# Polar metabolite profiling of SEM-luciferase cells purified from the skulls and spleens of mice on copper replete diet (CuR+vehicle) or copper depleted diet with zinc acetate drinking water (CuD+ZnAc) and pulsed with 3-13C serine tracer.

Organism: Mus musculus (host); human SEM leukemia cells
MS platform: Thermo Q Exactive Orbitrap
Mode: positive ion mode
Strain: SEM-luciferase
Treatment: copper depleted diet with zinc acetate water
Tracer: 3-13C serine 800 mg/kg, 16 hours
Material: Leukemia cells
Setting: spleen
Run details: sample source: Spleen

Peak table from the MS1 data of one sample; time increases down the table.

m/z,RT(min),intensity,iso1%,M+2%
545.925,10.38,3.9e5,-,-
588.975,10.38,2.5e5,-,-
164.127,10.38,2.4e5,-,-
506.224,10.38,1.5e5,-,-
189.195,10.38,1.5e5,-,-
303.036,10.38,1.4e5,-,-
386.143,10.38,1.2e5,-,-
419.091,10.38,1.1e5,-,-
219.054,10.38,1.0e5,-,-
380.318,10.38,1.0e5,-,-
348.040,10.38,1.0e5,-,-
658.475,10.38,9.2e4,-,-
277.190,10.38,9.2e4,-,-
214.142,10.38,9.1e4,-,-
564.888,10.38,8.3e4,-,-
570.965,10.40,7.1e5,28,16
252.987,10.40,6.6e5,-,-
524.996,10.40,4.3e5,-,-
601.917,10.40,3.1e5,-,-
403.096,10.40,1.4e5,-,-
261.053,10.40,1.3e5,-,-
118.090,10.40,1.1e5,-,-
126.999,10.40,9.7e4,-,-
129.065,10.40,9.3e4,-,-
130.086,10.40,8.6e4,-,-
553.026,10.40,8.4e4,-,-
512.382,10.40,8.3e4,-,-
89.115,10.42,3.9e5,-,-
560.891,10.42,2.3e5,-,-
737.961,10.42,2.2e5,-,-
194.084,10.42,1.8e5,-,-
226.052,10.42,1.5e5,-,-
303.070,10.42,1.4e5,-,-
410.003,10.42,1.2e5,-,-
287.030,10.42,1.2e5,-,-
365.087,10.42,1.2e5,-,-
279.061,10.42,1.2e5,-,-
935.006,10.42,1.1e5,-,-
172.096,10.42,1.1e5,-,-
260.069,10.42,1.1e5,-,-
350.289,10.42,1.1e5,-,-
184.132,10.42,9.9e4,-,-
139.017,10.42,9.5e4,-,-
295.142,10.42,8.4e4,-,-
313.055,10.42,8.1e4,-,-
213.096,10.44,4.0e5,-,-
365.064,10.44,3.8e5,-,-
363.075,10.44,3.7e5,-,-
449.993,10.44,3.5e5,-,-
670.970,10.44,2.3e5,-,-
563.888,10.44,2.0e5,-,-
531.937,10.44,1.5e5,-,-
186.015,10.44,1.5e5,-,-
403.063,10.46,1.6e5,-,-
708.047,10.46,1.4e5,-,-
224.125,10.46,1.1e5,-,-
325.062,10.46,9.5e4,-,-
345.065,10.46,9.5e4,-,-
413.983,10.46,8.8e4,-,-
166.097,10.46,8.4e4,-,-
216.083,10.46,8.2e4,-,-
333.286,10.46,8.0e4,-,-
191.065,10.48,1.9e5,-,-
370.033,10.48,1.2e5,-,-
120.044,10.48,7.9e4,-,-
247.088,10.50,3.9e5,-,-
567.028,10.50,3.1e5,-,-
381.083,10.50,1.2e5,-,-
604.982,10.50,1.1e5,-,-
186.112,10.50,8.9e4,-,-
298.116,10.50,6.9e4,-,-
333.031,10.52,2.0e5,-,-
911.977,10.52,2.0e5,-,-
545.994,10.52,1.3e5,-,-
322.063,10.52,1.1e5,-,-
420.296,10.52,1.0e5,-,-
114.066,10.52,8.6e4,-,-
382.323,10.52,7.6e4,-,-
231.006,10.54,3.0e5,-,-
610.992,10.54,1.7e5,-,-
282.123,10.54,1.0e5,-,-
472.310,10.54,9.1e4,-,-
307.021,10.54,8.7e4,-,-
240.239,10.56,1.4e5,-,-
399.372,10.56,9.0e4,-,-
292.972,10.56,8.5e4,-,-
128.106,10.56,8.1e4,-,-
291.120,10.58,5.3e5,-,-
97.028,10.58,2.8e5,-,-
97.027,10.58,1.4e5,-,-
442.939,10.58,9.7e4,-,-
142.141,10.59,8.7e4,-,-
152.106,10.61,7.0e4,-,-
152.056,10.63,4.5e5,-,-
448.947,10.63,1.8e5,-,-
176.037,10.63,1.2e5,-,-
208.131,10.63,8.2e4,-,-
382.059,10.65,4.5e5,-,-
386.028,10.65,3.4e5,-,-
242.207,10.65,1.1e5,-,-
